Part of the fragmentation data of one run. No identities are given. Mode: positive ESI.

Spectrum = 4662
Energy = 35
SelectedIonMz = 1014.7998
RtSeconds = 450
ProductMz   I(rel) (%)
108.8431    53
124.0697    63
146.1927    74
184.9689    68
186.2241    95
286.1240    91
530.4318    97
628.2599    100

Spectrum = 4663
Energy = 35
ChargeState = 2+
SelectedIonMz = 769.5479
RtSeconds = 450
ProductMz   I(rel) (%)
131.0702    7
133.0859    100
173.4606    87
177.1122    46
184.0735    9
199.1253    14
221.1385    26
229.6523    7
265.1645    8
283.1751    8
309.1916    10
341.3433    13
353.2181    9
385.3693    11
397.2450    7
761.0351    8
761.5352    10
769.5502    37
855.5168    7
960.5951    10
1048.6534   11
1080.7981   7
1092.6742   9
1124.8258   7
1212.8710   12
1213.8853   7
1224.7507   7
1257.9150   7

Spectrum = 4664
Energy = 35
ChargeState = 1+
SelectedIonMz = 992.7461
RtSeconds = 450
ProductMz   I(rel) (%)
122.0574    31
133.0862    100
144.8702    37
152.8716    39
161.1290    39
171.8539    48
177.1123    47
284.0115    47
289.1292    49
470.1200    54
483.4482    51
661.7052    57
976.7190    83

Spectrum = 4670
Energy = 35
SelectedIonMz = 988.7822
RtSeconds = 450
ProductMz   I(rel) (%)
108.0502    58
168.0945    80
340.9225    100
367.2093    99
392.0056    85
576.9742    95
582.6703    95
719.5627    94

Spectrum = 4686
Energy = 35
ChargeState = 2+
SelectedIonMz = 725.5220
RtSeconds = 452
ProductMz   I(rel) (%)
133.0858    77
134.0894    12
135.0906    9
138.0968    8
143.2767    8
149.4159    8
173.4534    16
173.4627    100
173.7471    8
175.0964    13
177.1122    40
178.1154    12
221.1387    28
239.2963    8
274.4850    9
316.1110    12
331.7796    9
332.3156    8
341.3425    19
709.6108    13
1302.9307   14

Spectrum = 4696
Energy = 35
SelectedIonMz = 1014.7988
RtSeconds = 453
ProductMz   I(rel) (%)
103.0941    36
104.9991    41
109.0037    47
175.2067    51
182.2156    58
226.8070    58
416.0548    69
469.7268    70
526.2006    70
678.5188    67
873.2121    70
905.4165    100

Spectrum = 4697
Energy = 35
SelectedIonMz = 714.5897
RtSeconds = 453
ProductMz   I(rel) (%)
133.0557    50
134.8957    45
283.2653    100
312.3511    47
338.8907    54

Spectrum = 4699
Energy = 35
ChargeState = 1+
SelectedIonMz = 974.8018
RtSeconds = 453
ProductMz   I(rel) (%)
109.1011    25
115.9823    21
118.0732    21
163.1473    26
244.8185    31
252.7718    29
314.7151    31
339.0511    34
352.2735    33
436.8054    34
451.8586    30
599.5060    66
611.4667    75
615.4992    43
875.7117    54
877.7161    48
893.7206    100

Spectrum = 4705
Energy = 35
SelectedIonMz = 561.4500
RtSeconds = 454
ProductMz   I(rel) (%)
107.0574    2
142.0388    2
168.0340    3
288.9244    3
378.8443    3
383.4660    2
386.3760    2
414.4638    2
438.2368    3
460.0167    2
561.4496    100

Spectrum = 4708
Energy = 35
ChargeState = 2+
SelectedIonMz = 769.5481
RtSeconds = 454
ProductMz   I(rel) (%)
131.0703    8
133.0858    100
173.4585    64
173.4679    10
177.1120    40
184.0741    7
199.1249    6
221.1382    22
241.0663    7
270.3291    6
270.3455    6
299.1972    7
309.1897    9
337.0306    6
340.8927    8
341.3409    14
385.3690    13
414.2968    7
484.5753    7
627.6263    7
708.0922    7
769.5468    26
791.7158    7
960.5959    9
1092.6740   8
1213.8938   8
1256.8981   8
1300.9333   9

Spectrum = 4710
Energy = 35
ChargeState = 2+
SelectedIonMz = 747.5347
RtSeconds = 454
ProductMz   I(rel) (%)
128.3903    9
133.0858    100
134.0891    19
173.1323    11
173.4566    65
173.4662    39
174.5521    10
175.0475    9
175.0963    9
177.1121    62
184.0735    46
185.7530    10
186.0580    14
199.1251    9
203.1698    11
221.1386    19
221.6411    19
309.1891    15
337.0621    12
341.3413    14
384.0064    11
549.3387    16
558.0735    13
661.3821    10
731.5399    21
749.0369    23
749.5367    38
961.5988    14

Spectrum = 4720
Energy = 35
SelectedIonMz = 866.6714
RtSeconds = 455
ProductMz   I(rel) (%)
101.1321    25
105.1383    32
108.0627    28
110.1011    27
133.0858    100
152.0675    47
168.9893    38
177.1117    74
191.1319    43
206.7946    42
238.1258    45
247.7316    48
262.2333    45
376.8691    51
528.7835    58
543.1586    49
787.8181    52

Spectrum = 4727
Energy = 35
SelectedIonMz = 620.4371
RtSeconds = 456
ProductMz   I(rel) (%)
82.0286     8
87.0439     10
89.0596     45
92.0748     8
97.8739     9
105.8544    9
110.9067    9
119.0855    12
121.0647    11
133.0859    40
147.0799    10
177.1122    13
227.2007    29
233.1899    31
239.1496    12
277.2165    28
579.9242    10
595.7581    11
603.4117    36
620.4408    100

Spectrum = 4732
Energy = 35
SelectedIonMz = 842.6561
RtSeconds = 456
ProductMz   I(rel) (%)
89.9415     48
91.9876     36
115.9798    50
151.9571    65
152.1646    74
200.9352    69
201.9890    74
233.7473    69
260.1265    79
270.2617    83
278.0410    87
366.9205    81
785.0561    89
816.5701    100

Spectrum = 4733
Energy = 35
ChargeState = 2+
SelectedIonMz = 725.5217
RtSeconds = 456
ProductMz   I(rel) (%)
131.0705    10
133.0858    100
134.0896    7
141.2469    5
145.3430    6
146.0942    6
155.6004    7
170.5800    7
173.4559    52
173.4655    50
175.0966    11
177.1120    42
181.5674    6
183.4817    8
204.8053    6
221.1379    15
226.5128    7
227.1279    8
265.1646    9
283.1758    11
300.0381    6
341.3429    10
341.5029    7
373.4937    7
427.3041    9
934.7935    8
1133.6042   7
1169.8601   9

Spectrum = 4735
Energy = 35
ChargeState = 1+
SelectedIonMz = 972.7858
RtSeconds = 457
ProductMz   I(rel) (%)
121.1010    26
128.1470    21
141.0383    21
186.0800    25
186.9413    26
264.2688    43
272.1740    32
277.2166    75
293.2116    63
357.0726    37
361.4180    28
491.3739    29
572.6973    33
614.4903    34
615.4980    100
627.4636    87
631.4958    51
875.7125    39

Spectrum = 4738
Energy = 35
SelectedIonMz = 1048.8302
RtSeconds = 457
ProductMz   I(rel) (%)
106.9461    4
121.1127    5
219.7607    5
224.8596    5
227.8654    5
242.7273    6
263.1979    6
309.2790    100
418.2626    6
532.5660    7
569.8785    6
590.6540    8
1048.8220   26

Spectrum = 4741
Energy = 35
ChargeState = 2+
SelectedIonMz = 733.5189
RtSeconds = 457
ProductMz   I(rel) (%)
131.0702    6
133.0858    23
134.0891    6
147.3425    8
147.3519    10
147.3623    14
147.3726    7
173.4603    37
177.1121    11
183.9930    5
184.0733    100
207.7263    4
240.0070    4
246.6886    5
263.6243    5
265.1646    5
283.2631    11
308.7539    6
329.8825    5
337.9563    5
344.5349    4
437.3267    10
523.3686    6
543.4597    5
549.3380    6
735.0220    7
735.5577    8
889.3535    6

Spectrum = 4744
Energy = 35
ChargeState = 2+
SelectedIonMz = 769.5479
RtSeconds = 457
ProductMz   I(rel) (%)
131.0702    7
133.0858    100
155.2868    6
173.4630    84
177.1122    37
178.1155    8
199.1252    7
207.6384    7
216.4716    7
221.1386    25
224.3754    6
251.1599    6
264.7853    7
283.1748    7
308.7343    7
309.1904    7
341.3413    14
353.2186    11
385.3686    13
397.2440    9
723.4395    10
761.5327    12
769.5486    30
792.0060    8
1004.6224   10
1213.8796   10
1256.9011   13
1301.9357   11

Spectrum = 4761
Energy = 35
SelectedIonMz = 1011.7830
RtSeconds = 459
ProductMz   I(rel) (%)
107.9026    18
132.1274    19
136.0473    18
146.9056    19
158.1529    19
184.1689    27
213.1052    23
249.0519    24
301.9835    22
335.6898    26
478.7964    29
577.7480    25
1011.7769   100

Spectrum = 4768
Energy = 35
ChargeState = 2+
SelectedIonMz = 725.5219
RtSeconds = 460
ProductMz   I(rel) (%)
131.0703    7
133.0859    100
161.1170    9
173.4625    65
177.1122    45
221.1384    22
243.1509    7
265.1649    11
309.1917    12
341.3417    14
385.3685    12
690.0596    7
717.0079    11
717.5108    11
767.4587    8
828.5120    11
856.5168    8
873.5454    11
905.5253    7
916.5696    8
1005.6251   10
1094.5713   7
1124.8242   10
1125.8245   7
1169.8516   10
1212.8789   11
1213.8772   10
1301.9219   8

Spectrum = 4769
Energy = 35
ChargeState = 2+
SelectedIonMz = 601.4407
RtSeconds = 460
ProductMz   I(rel) (%)
124.2121    5
124.6034    4
129.3783    5
132.2240    6
133.0858    56
134.0892    5
135.6957    5
136.9406    5
159.2303    5
160.2746    6
171.0384    5
172.3345    5
173.4608    100
177.1123    30
179.5315    6
198.6331    5
199.6263    10
221.1383    13
341.7776    7
416.2572    9
417.2614    9
473.9798    8
614.7429    7
632.3331    7
672.2993    7
680.4083    7
720.6193    7
955.0975    9

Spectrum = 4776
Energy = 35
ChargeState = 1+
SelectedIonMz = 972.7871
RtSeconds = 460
ProductMz   I(rel) (%)
101.0819    18
119.0916    22
172.0515    31
195.9483    34
363.0428    36
538.3544    35
599.5018    51
615.4987    100
627.4607    47
875.7144    50

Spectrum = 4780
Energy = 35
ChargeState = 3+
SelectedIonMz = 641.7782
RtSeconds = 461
ProductMz   I(rel) (%)
159.3551    9
159.7505    13
166.1409    11
173.4582    100
182.0096    11
205.1063    11
221.1377    13
234.5488    13
236.1680    11
241.2160    23
271.4594    13
282.8264    13
373.5529    12
378.8243    14
415.2544    24
429.2325    17
438.1085    12
624.5112    13
1113.0005   15
1393.8196   15
1476.1202   15
1922.0487   22

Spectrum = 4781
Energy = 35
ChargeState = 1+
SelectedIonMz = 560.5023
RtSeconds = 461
ProductMz   I(rel) (%)
173.4643    2
560.5015    100

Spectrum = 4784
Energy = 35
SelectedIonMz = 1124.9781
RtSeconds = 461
ProductMz   I(rel) (%)
117.0911    3
133.0858    9
177.1122    4
341.3419    3
560.5013    100
587.4649    22
1107.7964   2

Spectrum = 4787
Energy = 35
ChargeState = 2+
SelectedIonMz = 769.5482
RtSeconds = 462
ProductMz   I(rel) (%)
131.0702    7
133.0858    100
173.4590    70
175.0966    7
177.1122    60
199.1255    8
221.1383    31
229.6512    8
243.1510    9
265.1655    8
309.1911    9
341.3419    8
385.3684    10
397.2432    7
628.5367    13
761.0339    7
761.5332    15
769.5459    23
872.5399    7
916.5609    8
960.5903    7
1004.6271   12
1036.7667   7
1125.8169   8
1212.8748   11
1213.8827   7
1310.7703   7
1388.9810   7

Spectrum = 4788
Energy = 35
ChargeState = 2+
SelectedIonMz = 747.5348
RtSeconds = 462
ProductMz   I(rel) (%)
133.0858    29
134.0892    7
147.3290    3
147.3383    3
147.3489    4
147.3585    13
147.3691    5
147.3790    3
161.1175    4
167.6674    4
173.4536    5
173.4632    25
174.6394    3
177.1121    13
184.0734    100
185.0769    4
221.1389    5
242.4733    3
261.0722    3
265.1645    5
341.3419    5
370.5388    4
501.0623    3
648.2591    4
666.4691    3
731.5423    8
740.0312    4
749.0405    10

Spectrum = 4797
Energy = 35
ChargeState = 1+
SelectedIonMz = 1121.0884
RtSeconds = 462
ProductMz   I(rel) (%)
252.2687    7
264.2688    100
265.2721    36
282.2792    10
283.2822    4
502.4985    4
503.5020    5
520.5091    58
521.5124    59

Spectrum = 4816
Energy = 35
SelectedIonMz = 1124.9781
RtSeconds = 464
ProductMz   I(rel) (%)
133.0857    12
177.1122    5
264.2687    6
265.2718    7
341.3428    4
520.5102    2
521.5139    3
522.5138    2
523.5186    3
560.5013    100
587.4645    25
930.3663    2
1060.8018   2
1107.7886   4

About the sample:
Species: Homo sapiens
Acquired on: Obitrap ID-X Tribrid
Study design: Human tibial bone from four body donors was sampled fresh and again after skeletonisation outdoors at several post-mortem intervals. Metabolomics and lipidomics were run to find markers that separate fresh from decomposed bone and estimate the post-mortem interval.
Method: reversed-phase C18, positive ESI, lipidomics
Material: tibial bone
Time: 2-10 days (fresh, pre-placement)
Clinical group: deceased body donor
Decomposition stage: Fresh
Title: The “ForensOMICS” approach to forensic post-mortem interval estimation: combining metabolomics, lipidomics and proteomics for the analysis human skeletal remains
